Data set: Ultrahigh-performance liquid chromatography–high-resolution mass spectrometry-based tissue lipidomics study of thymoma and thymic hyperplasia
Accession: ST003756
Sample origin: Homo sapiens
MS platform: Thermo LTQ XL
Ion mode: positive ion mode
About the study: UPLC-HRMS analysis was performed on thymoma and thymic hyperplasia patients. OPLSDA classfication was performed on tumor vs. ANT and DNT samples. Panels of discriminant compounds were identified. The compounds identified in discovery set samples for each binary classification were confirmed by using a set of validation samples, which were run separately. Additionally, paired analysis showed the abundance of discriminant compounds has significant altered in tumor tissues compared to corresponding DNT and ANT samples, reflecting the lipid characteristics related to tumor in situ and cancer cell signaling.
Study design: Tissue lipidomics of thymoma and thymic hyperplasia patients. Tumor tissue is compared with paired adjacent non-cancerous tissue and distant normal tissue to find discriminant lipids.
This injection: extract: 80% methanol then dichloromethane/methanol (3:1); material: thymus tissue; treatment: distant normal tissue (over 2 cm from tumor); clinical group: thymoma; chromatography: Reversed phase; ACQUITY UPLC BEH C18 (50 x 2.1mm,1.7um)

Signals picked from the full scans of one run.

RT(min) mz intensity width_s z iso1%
0.80 722.482 2.0e4 6 - -
0.80 284.258 1.8e4 5 - -
0.80 324.216 1.6e4 8 - -
0.80 447.332 9.4e3 9 - -
0.80 500.356 6.8e3 7 - -
0.81 434.168 5.0e4 5 1 29
0.81 340.284 1.7e4 9 - -
0.81 794.559 1.7e4 5 - -
0.81 297.082 1.5e4 4 - -
0.81 396.330 1.2e4 4 - -
0.81 323.221 9.3e3 11 - -
0.83 706.507 2.4e4 6 - -
0.83 750.532 1.5e4 5 - -
0.83 468.306 1.3e4 4 - -
0.83 749.503 1.2e4 7 - -
0.83 548.295 1.1e4 6 - -
0.83 169.622 1.0e4 4 - -
0.83 850.796 9.1e3 16 - -
0.83 191.635 6.9e3 4 - -
0.83 479.359 6.1e3 6 - -
0.83 1142.248 5.4e3 5 - -
0.84 198.676 2.7e4 7 - -
0.84 526.291 2.7e4 4 - -
0.84 868.594 2.5e4 5 1 60
0.84 308.279 2.1e4 5 - -
0.84 490.290 1.9e4 4 - -
0.84 705.472 1.7e4 5 - -
0.84 418.388 1.6e4 4 - -
0.84 384.309 1.5e4 5 - -
0.84 912.619 1.4e4 5 1 47
0.84 337.143 1.3e4 4 - -
0.84 352.304 1.1e4 5 - -
0.84 147.608 9.8e3 4 - -
0.84 683.431 9.4e3 4 - -
0.84 158.615 9.3e3 4 - -
0.84 679.451 9.3e3 6 - -
0.84 956.647 8.7e3 4 - -
0.84 306.242 4.8e3 9 - -
0.86 780.542 6.3e4 5 1 36
0.86 618.455 5.2e4 6 1 30
0.86 824.568 5.0e4 4 1 42
0.86 662.480 4.0e4 6 1 38
0.86 196.784 3.4e4 6 - -
0.86 284.331 3.3e4 5 - -
0.86 466.290 2.3e4 6 - -
0.86 494.321 2.1e4 4 - -
0.86 342.372 2.0e4 4 - -
0.86 198.679 2.0e4 8 - -
0.86 617.421 1.6e4 4 - -
0.86 343.330 1.2e4 11 - -
0.86 176.091 5.8e3 14 - -
0.87 297.242 6.5e4 6 - -
0.87 282.279 5.2e4 5 - -
0.87 298.346 4.1e4 4 - -
0.87 342.299 2.6e4 7 - -
0.87 293.211 2.3e4 5 - -
0.87 273.493 2.2e4 7 - -
0.87 369.346 2.0e4 5 - -
0.87 287.221 1.7e4 4 - -
0.87 824.583 1.6e4 6 - -
0.87 507.326 1.6e4 4 - -
0.87 794.696 1.6e4 16 - -
0.87 372.309 1.1e4 12 - -
0.87 707.511 1.1e4 7 - -
0.87 264.253 1.0e4 5 - -
0.87 368.278 9.0e3 11 - -
0.87 304.247 7.4e3 6 - -
0.87 292.226 6.7e3 5 - -
0.87 518.311 6.2e3 7 - -
0.87 277.216 5.3e3 10 - -
0.89 400.377 3.4e4 5 - -
0.89 528.306 1.9e4 6 - -
0.89 476.275 1.8e4 14 - -
0.89 397.272 1.7e4 4 - -
0.89 358.294 1.5e4 6 - -
0.89 441.316 1.4e4 4 - -
0.89 573.395 1.4e4 6 - -
0.89 732.542 9.3e3 5 - -
0.90 286.310 3.6e4 5 1 20
0.90 342.335 2.0e4 5 1 22
0.90 366.321 1.5e4 4 - -
0.90 644.490 1.4e4 6 1 58
0.90 688.516 1.3e4 5 - -
0.90 386.289 8.3e3 6 - -
0.90 850.133 8.3e3 8 - -
0.90 544.418 8.2e3 6 - -
0.90 386.325 6.7e3 5 - -
0.90 419.276 5.2e3 4 - -
0.92 354.299 4.0e4 5 1 23
0.92 546.355 3.6e4 5 1 32
0.92 600.465 2.6e4 5 - -
0.92 196.789 2.2e4 5 - -
0.92 322.294 1.8e4 5 - -
0.92 302.268 1.5e4 8 - -
0.92 397.292 1.3e4 5 - -
0.92 530.345 1.2e4 6 - -
0.92 500.392 1.1e4 5 - -
0.92 502.316 1.1e4 7 - -
0.92 498.280 1.0e4 5 - -
0.92 368.351 9.6e3 4 - -
0.92 493.374 7.7e3 6 - -
0.92 426.357 6.9e3 6 - -
0.92 400.340 6.4e3 4 - -
0.92 300.201 5.9e3 11 - -
0.92 333.242 4.9e3 6 - -
0.92 846.452 3.9e3 8 - -
0.93 556.439 3.4e4 5 1 20
0.93 504.305 3.4e4 5 1 29
0.93 326.268 1.3e4 5 - -
0.93 658.506 9.8e3 6 - -
0.93 360.201 8.8e3 4 - -
0.93 399.393 6.8e3 5 - -
0.93 702.533 6.0e3 5 - -
0.95 512.413 4.5e4 6 1 19
0.95 428.335 4.2e4 6 1 23
0.95 104.070 3.4e4 12 - -
0.95 452.275 3.0e4 15 1 23
0.95 397.377 1.6e4 5 - -
0.95 461.360 1.5e4 5 - -
0.95 336.325 1.3e4 5 - -
0.95 456.367 1.0e4 5 - -
0.95 435.249 9.2e3 18 - -
0.95 851.124 8.8e3 11 - -
0.95 360.309 6.1e3 4 - -
0.95 412.340 6.0e3 4 - -
0.95 518.320 5.6e3 6 - -
0.95 276.052 4.8e3 29 - -
0.96 352.320 6.4e4 5 1 14
0.96 468.387 5.3e4 5 1 27
0.96 468.306 2.8e4 5 - -
0.96 278.247 2.5e4 6 - -
0.96 357.346 1.8e4 7 - -
0.96 614.481 1.3e4 6 - -
0.96 572.367 1.2e4 5 - -
0.96 279.231 1.1e4 6 - -
0.96 146.117 1.0e4 12 - -
0.96 348.288 9.8e3 5 - -
0.96 323.304 9.1e3 4 - -
0.96 317.247 8.9e3 6 - -
0.96 320.258 8.1e3 7 - -
0.96 845.793 8.0e3 23 - -
0.96 442.291 8.0e3 5 - -
0.96 504.341 7.5e3 5 - -
0.96 124.086 7.3e3 5 - -
0.96 452.393 7.3e3 7 - -
0.96 399.356 5.5e3 5 - -
0.98 424.362 5.5e4 5 1 22
0.98 451.281 1.7e4 5 - -
0.98 570.455 1.4e4 7 - -
0.98 666.431 1.3e4 6 - -
0.98 326.304 1.1e4 7 - -
0.98 408.366 1.1e4 5 - -
0.98 322.216 7.7e3 4 - -
0.98 161.059 7.5e3 11 - -
0.98 344.227 3.9e3 27 - -
0.98 388.393 3.5e3 19 - -
0.98 370.403 3.2e3 5 - -
1.00 380.336 6.7e4 5 1 12
1.00 526.428 2.0e4 6 1 26
1.00 297.082 1.9e4 6 - -
1.00 254.248 1.9e4 5 - -
1.00 328.284 1.8e4 7 1 20
1.00 427.355 1.1e4 5 - -
1.00 312.325 1.0e4 8 - -
1.01 275.258 3.3e4 6 - -
1.01 463.376 3.3e4 6 - -
1.01 482.403 2.3e4 8 - -
1.01 522.367 2.0e4 7 - -
1.01 522.335 1.9e4 5 - -
1.01 364.341 1.6e4 7 - -
1.01 508.433 1.5e4 5 - -
1.01 445.365 1.2e4 6 - -
1.01 538.311 9.0e3 6 - -
1.01 319.283 8.1e3 5 - -
1.01 350.304 5.0e3 8 - -
1.01 338.340 5.0e3 27 - -
1.01 553.526 3.7e3 4 - -
1.03 312.362 3.6e4 5 1 23
1.03 328.320 3.3e4 5 - -
1.03 548.368 2.9e4 5 1 25
1.03 533.501 1.9e4 5 1 39
1.03 396.309 1.0e4 5 - -
1.03 320.315 7.7e3 5 - -
1.03 719.530 6.9e3 7 - -
1.03 322.273 5.6e3 9 - -
1.03 821.566 5.2e3 6 - -
1.03 636.420 5.1e3 7 - -
1.03 618.228 5.0e3 6 - -
1.03 274.269 3.7e3 18 - -
1.04 292.284 4.2e4 6 1 12
1.04 438.377 2.7e4 6 1 16
1.04 337.272 1.1e4 6 - -
1.04 280.271 6.3e3 6 - -
1.04 850.453 5.9e3 8 3 129
1.04 429.321 5.1e3 31 - -
1.04 617.594 4.5e3 8 - -
1.04 130.064 4.3e3 15 - -
1.04 760.571 4.2e3 5 - -
1.04 705.513 4.0e3 8 - -
1.04 274.280 3.9e3 19 - -
1.04 120.101 3.7e3 9 - -
1.04 102.129 3.7e3 12 - -
1.06 394.351 2.4e4 6 1 17
1.06 601.331 1.3e4 6 - -
1.06 506.321 1.1e4 6 - -
1.06 422.383 7.2e3 6 - -
1.06 305.247 7.0e3 6 - -
1.06 417.334 6.3e3 4 - -
1.06 799.554 5.1e3 4 - -
1.08 510.353 1.8e4 6 - -
1.08 537.147 1.6e4 5 1 29
1.08 650.436 1.6e4 7 1 31
1.08 618.358 1.1e4 7 - -
1.08 583.320 9.8e3 7 - -
1.08 298.346 7.7e3 5 - -
1.08 716.548 6.9e3 5 - -
1.08 777.539 6.1e3 5 - -
1.08 161.128 4.5e3 18 - -
1.08 855.796 4.3e3 7 - -
1.08 137.982 3.7e3 22 - -
1.08 1052.975 2.8e3 13 - -
1.09 307.226 5.8e4 5 1 13
1.09 350.326 5.0e4 5 1 15
1.09 314.341 3.0e4 5 - -
1.09 333.299 1.5e4 4 - -
1.09 733.514 1.3e4 5 1 21
1.09 711.501 1.1e4 7 2 55
1.09 372.309 8.5e3 5 - -
1.09 672.523 7.3e3 7 - -
1.09 850.125 6.6e3 17 - -
1.09 367.334 6.1e3 12 - -
1.09 330.299 5.8e3 13 - -
1.09 313.273 5.0e3 4 - -
1.09 851.458 4.2e3 22 - -
1.09 284.330 3.1e3 9 - -
1.09 123.091 2.9e3 10 - -
1.09 259.026 2.8e3 31 - -
1.11 370.367 4.1e4 5 1 16
1.11 354.335 1.5e4 8 - -
1.11 378.356 9.6e3 6 - -
1.11 628.497 8.2e3 9 - -
1.11 755.526 8.0e3 7 2 60
1.11 172.115 7.6e3 4 - -
1.11 845.457 6.2e3 10 - -
1.11 263.236 6.0e3 7 - -
1.11 808.566 4.6e3 6 - -
1.11 939.978 3.9e3 19 - -
1.11 306.300 3.8e3 10 - -
1.11 157.133 3.3e3 21 - -
1.11 358.331 3.1e3 8 - -
1.11 428.371 3.1e3 7 - -
1.11 176.091 3.0e3 32 - -
1.11 228.149 3.0e3 7 - -
1.11 942.938 2.8e3 8 - -
1.11 106.112 2.8e3 6 - -
1.11 602.459 2.6e3 4 - -
1.12 116.143 1.7e4 23 - -
1.12 292.263 1.4e4 7 - -
1.12 584.470 1.3e4 8 - -
1.12 689.490 1.3e4 6 2 52
1.12 139.122 1.0e4 18 - -
1.12 399.392 5.3e3 5 - -
1.12 306.079 4.0e3 36 - -
1.12 385.377 3.2e3 8 - -
1.12 724.450 2.5e3 9 - -
1.14 436.340 1.9e4 13 - -
1.14 440.311 1.5e4 6 1 28
1.14 645.462 1.5e4 5 2 89
1.14 667.475 1.3e4 6 2 65
1.14 212.149 6.1e3 26 - -
1.14 806.550 5.0e3 5 - -
1.14 270.315 4.5e3 6 - -
1.14 530.404 4.1e3 7 - -
1.14 453.397 4.0e3 10 - -
1.14 223.148 3.2e3 7 - -
1.14 194.117 3.2e3 7 - -
1.14 111.055 2.9e3 34 - -
1.16 113.107 4.9e4 31 - -
1.16 623.450 1.5e4 5 2 57
1.16 540.444 1.3e4 9 - -
1.16 339.288 7.1e3 8 - -
1.16 466.326 6.9e3 5 - -
1.16 363.309 6.4e3 4 - -
1.16 851.119 4.4e3 13 - -
1.16 125.070 2.6e3 8 - -
1.17 408.367 2.0e4 5 - -
1.17 535.517 1.8e4 3 - -
1.17 374.361 1.2e4 7 - -
1.17 601.437 1.1e4 5 2 74
1.17 470.321 1.0e4 7 - -
1.17 196.788 5.6e3 6 - -
1.17 354.310 4.2e3 4 - -
1.17 150.112 4.0e3 11 - -
1.17 724.951 3.4e3 8 - -
1.17 460.277 3.1e3 8 - -
1.19 579.424 1.2e4 4 2 55
1.19 496.418 1.1e4 10 1 38
1.19 422.345 7.9e3 6 - -
1.19 1140.817 5.1e3 4 - -
1.19 104.111 3.6e3 29 - -
1.19 453.294 3.6e3 4 - -
1.19 104.113 3.4e3 6 - -
1.19 907.256 2.8e3 10 - -
1.19 685.525 2.7e3 5 - -
1.21 431.383 6.4e4 5 1 13
1.21 393.205 4.8e4 5 - -
1.21 561.532 9.3e3 8 1 52
1.21 273.290 9.3e3 5 - -
1.21 855.129 5.2e3 14 - -
1.21 622.405 5.0e3 14 - -
1.21 599.931 2.4e3 10 - -
1.22 372.099 1.8e4 8 - -
1.22 476.214 1.5e4 5 - -
1.22 379.330 1.3e4 9 - -
1.22 328.320 1.1e4 7 - -
1.22 229.199 1.1e4 10 - -
1.22 557.411 8.6e3 5 - -
1.22 447.344 8.6e3 5 - -
1.22 680.873 4.5e3 17 - -
1.22 432.244 4.1e3 17 - -
1.22 1142.257 3.3e3 13 - -
1.22 137.065 2.7e3 13 - -
1.22 481.154 2.5e3 11 - -
1.24 245.186 2.9e4 6 - -
1.24 452.392 1.3e4 8 - -
1.24 230.248 9.7e3 11 - -
1.24 282.290 6.7e3 8 - -
1.24 1052.763 6.4e3 8 - -
1.24 319.303 4.8e3 9 - -
1.24 724.509 4.0e3 18 - -
1.24 466.408 3.7e3 7 - -
1.24 552.497 2.8e3 12 - -
1.24 315.419 2.8e3 18 - -
1.26 550.384 1.9e4 7 1 29
1.26 431.156 1.2e4 6 - -
1.26 196.786 1.2e4 14 - -
1.26 554.475 8.1e3 6 - -
1.26 1008.735 6.0e3 6 - -
1.26 694.462 5.2e3 6 - -
1.26 398.434 4.7e3 5 - -
1.26 180.101 4.0e3 40 - -
1.26 391.289 3.3e3 12 - -
1.26 496.375 2.8e3 6 - -
1.26 267.982 2.8e3 5 - -
1.26 368.228 2.8e3 15 - -
1.26 140.889 2.8e3 6 - -
1.26 477.278 2.7e3 11 - -
1.27 230.247 1.0e4 10 - -
1.27 388.261 6.4e3 5 - -
1.27 513.385 6.1e3 5 - -
1.27 535.397 5.5e3 7 - -
1.27 231.170 4.4e3 11 - -
1.27 524.298 4.1e3 13 - -
1.27 850.136 3.8e3 5 - -
1.27 502.314 3.0e3 15 - -
1.27 768.534 2.8e3 21 - -
1.27 162.076 2.6e3 17 - -
1.29 298.273 1.1e4 12 - -
1.29 540.327 1.0e4 7 - -
1.29 697.898 7.5e3 37 - -
1.29 964.711 7.3e3 6 1 62
1.29 170.096 7.0e3 5 - -
1.29 304.260 4.8e3 6 - -
1.29 822.988 3.3e3 17 - -
1.31 313.273 2.4e4 7 1 14
1.31 196.787 1.0e4 4 - -
1.31 450.356 8.7e3 6 - -
1.31 714.926 8.4e3 28 - -
1.31 437.264 5.3e3 10 - -
1.31 307.226 4.7e3 5 - -
1.31 855.788 3.9e3 13 - -
1.31 924.136 3.9e3 7 - -
1.31 282.295 3.3e3 7 - -
1.31 198.688 2.6e3 9 - -
1.31 464.309 2.5e3 5 - -
1.32 348.310 3.0e4 6 1 17
1.32 686.570 2.7e4 6 1 32
1.32 508.338 1.7e4 7 1 27
1.32 364.341 1.7e4 6 - -
1.32 386.325 1.4e4 6 - -
1.32 428.275 1.1e4 9 - -
1.32 667.595 8.9e3 6 - -
1.32 920.683 8.7e3 6 1 53
1.32 198.678 7.6e3 12 - -
1.32 685.573 7.4e3 4 - -
1.32 714.603 6.6e3 6 - -
1.32 340.393 6.6e3 6 - -
1.32 173.132 5.3e3 10 - -
1.32 619.611 5.0e3 15 - -
1.32 582.906 4.7e3 38 - -
1.32 382.243 3.7e3 9 - -
1.32 730.507 3.7e3 4 - -
1.32 530.403 3.6e3 9 - -
1.32 461.303 3.6e3 5 - -
1.32 568.201 3.5e3 4 - -
1.32 209.153 3.5e3 8 - -
1.32 297.261 3.5e3 11 - -
1.32 607.575 3.4e3 10 - -
1.32 580.358 3.2e3 7 - -
1.32 513.264 3.2e3 6 - -
